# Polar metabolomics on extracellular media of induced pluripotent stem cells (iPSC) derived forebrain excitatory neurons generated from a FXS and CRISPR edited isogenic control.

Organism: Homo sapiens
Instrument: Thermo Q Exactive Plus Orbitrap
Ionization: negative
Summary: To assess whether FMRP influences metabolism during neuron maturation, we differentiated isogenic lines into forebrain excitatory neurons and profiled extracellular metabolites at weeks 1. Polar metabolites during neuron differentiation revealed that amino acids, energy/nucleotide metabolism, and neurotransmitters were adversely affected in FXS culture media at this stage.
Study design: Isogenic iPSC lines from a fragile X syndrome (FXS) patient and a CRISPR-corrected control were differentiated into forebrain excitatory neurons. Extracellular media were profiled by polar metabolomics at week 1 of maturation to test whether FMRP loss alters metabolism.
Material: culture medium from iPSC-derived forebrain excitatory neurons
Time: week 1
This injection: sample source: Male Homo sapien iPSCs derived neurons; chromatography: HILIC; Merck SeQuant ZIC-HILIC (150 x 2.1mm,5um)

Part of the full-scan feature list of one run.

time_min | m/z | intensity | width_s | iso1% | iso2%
0.52 | 129.045 | 7.1e4 | 6 | - | -
0.52 | 175.098 | 6.5e4 | 15 | - | -
0.52 | 206.068 | 6.0e4 | 7 | - | -
0.52 | 141.020 | 5.0e4 | 9 | - | -
0.52 | 93.019 | 4.3e4 | 9 | - | -
0.52 | 148.014 | 4.3e4 | 26 | - | -
0.52 | 228.100 | 4.3e4 | 6 | - | -
0.52 | 192.041 | 4.2e4 | 20 | - | -
0.52 | 204.052 | 4.2e4 | 17 | - | -
0.52 | 174.086 | 4.2e4 | 6 | - | -
0.52 | 80.010 | 4.1e4 | 10 | - | -
0.52 | 142.050 | 4.1e4 | 7 | - | -
0.52 | 136.039 | 3.8e4 | 6 | - | -
0.52 | 208.062 | 3.8e4 | 9 | - | -
0.52 | 270.100 | 3.8e4 | 4 | - | -
0.52 | 224.069 | 3.5e4 | 4 | - | -
0.52 | 261.111 | 3.2e4 | 4 | - | -
0.55 | 178.054 | 4.8e4 | 6 | - | -
0.55 | 181.036 | 4.2e4 | 22 | - | -
0.55 | 163.025 | 3.7e4 | 7 | - | -
0.57 | 113.023 | 3.9e4 | 9 | - | -
0.59 | 103.998 | 3.0e4 | 6 | - | -
0.62 | 106.036 | 9.1e4 | 6 | - | -
0.62 | 206.163 | 3.2e4 | 6 | - | -
0.62 | 164.890 | 3.2e4 | 6 | - | -
0.67 | 117.020 | 2.5e5 | 10 | - | -
0.67 | 204.052 | 6.5e4 | 23 | - | -
0.67 | 166.025 | 5.1e4 | 13 | - | -
0.67 | 198.041 | 5.1e4 | 7 | - | -
0.67 | 233.104 | 3.8e4 | 6 | - | -
0.67 | 268.132 | 3.1e4 | 4 | - | -
0.69 | 100.003 | 9.6e4 | 112 | - | -
0.69 | 192.088 | 6.1e4 | 48 | - | -
0.69 | 84.044 | 5.5e4 | 31 | - | -
0.69 | 154.025 | 5.3e4 | 16 | - | -
0.69 | 85.003 | 5.1e4 | 17 | - | -
0.69 | 175.025 | 4.5e4 | 10 | - | -
0.69 | 77.013 | 4.4e4 | 10 | - | -
0.69 | 181.072 | 4.2e4 | 10 | - | -
0.69 | 174.049 | 3.6e4 | 10 | - | -
